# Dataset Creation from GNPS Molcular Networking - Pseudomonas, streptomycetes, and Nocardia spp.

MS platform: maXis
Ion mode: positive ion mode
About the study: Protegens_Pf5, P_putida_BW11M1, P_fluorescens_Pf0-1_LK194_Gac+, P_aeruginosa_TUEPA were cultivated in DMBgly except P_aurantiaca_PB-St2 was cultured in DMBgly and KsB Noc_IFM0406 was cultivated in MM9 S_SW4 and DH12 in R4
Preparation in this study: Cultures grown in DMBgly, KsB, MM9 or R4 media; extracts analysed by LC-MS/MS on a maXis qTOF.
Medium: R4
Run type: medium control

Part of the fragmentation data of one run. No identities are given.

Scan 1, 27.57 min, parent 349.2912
Mz <- c(71.0853, 77.0052, 217.1620, 218.1652, 235.1726, 245.1933, 263.2039, 289.2195, 290.2230, 307.2321, 307.3318, 307.7902, 308.2333, 309.2279)
I <- c(5, 36, 36, 5, 6, 13, 9, 22, 4, 100, 5, 5, 95, 26)

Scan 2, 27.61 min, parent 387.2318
Mz <- c(71.0857, 91.0557, 110.0612, 181.0773, 182.0863, 203.0713, 209.1073, 223.1237, 224.1303, 241.0801, 242.0850, 255.0969, 296.3298, 307.2320, 314.0758, 315.0830, 317.0979, 348.0630, 384.3621, 384.4478, 385.2376, 385.2927)
I <- c(7, 4, 5, 28, 4, 22, 19, 28, 18, 100, 4, 11, 6, 4, 9, 21, 6, 4, 6, 6, 5, 14)

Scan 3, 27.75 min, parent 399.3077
Mz <- c(214.2536, 396.4572, 397.4607, 399.3088)
I <- c(1, 14, 7, 100)

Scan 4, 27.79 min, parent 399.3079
Mz <- c(214.2537, 396.4574, 397.4610, 399.3090)
I <- c(1, 10, 5, 100)

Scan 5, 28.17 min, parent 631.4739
Mz <- c(159.0449, 327.2324, 328.2359, 329.2310)
I <- c(12, 100, 67, 17)

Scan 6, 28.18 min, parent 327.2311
Mz <- c(158.0379, 159.0456, 160.0480, 161.0421, 193.0505, 240.1518, 327.2334)
I <- c(3, 21, 1, 2, 1, 1, 100)

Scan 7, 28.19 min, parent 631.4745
Mz <- c(159.0450, 327.2323, 328.2361, 329.2312)
I <- c(12, 100, 69, 18)

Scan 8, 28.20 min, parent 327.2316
Mz <- c(158.0381, 159.0454, 160.0480, 327.2335)
I <- c(5, 25, 2, 100)

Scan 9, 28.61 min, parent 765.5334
Mz <- c(89.0598, 103.0757, 117.0915, 133.0863, 147.1017, 177.1118, 305.2515, 327.2335, 333.2799, 355.2831, 765.5350)
I <- c(2, 1, 1, 2, 1, 1, 1, 1, 1, 1, 100)

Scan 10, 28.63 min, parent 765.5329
Mz <- c(87.0440, 89.0600, 101.0598, 103.0754, 115.0762, 117.0913, 133.0864, 177.1122, 333.2796, 355.2830, 765.5348)
I <- c(1, 2, 1, 1, 1, 1, 2, 1, 1, 1, 100)

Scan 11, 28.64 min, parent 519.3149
Mz <- c(189.1278, 212.2382, 226.2172, 254.2489, 282.2799, 301.1454, 302.1489, 350.1201, 351.1278, 352.1306, 353.1246, 519.3164)
I <- c(5, 5, 30, 12, 31, 39, 6, 21, 100, 17, 9, 54)

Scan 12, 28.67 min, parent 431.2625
Mz <- c(143.0143, 185.0612, 213.0925, 214.0961, 215.0885, 219.1782, 235.0437, 262.0672, 263.0752, 264.0786, 265.0712, 322.3113, 323.3149, 431.2639)
I <- c(8, 22, 100, 11, 4, 4, 5, 17, 87, 10, 8, 12, 5, 36)
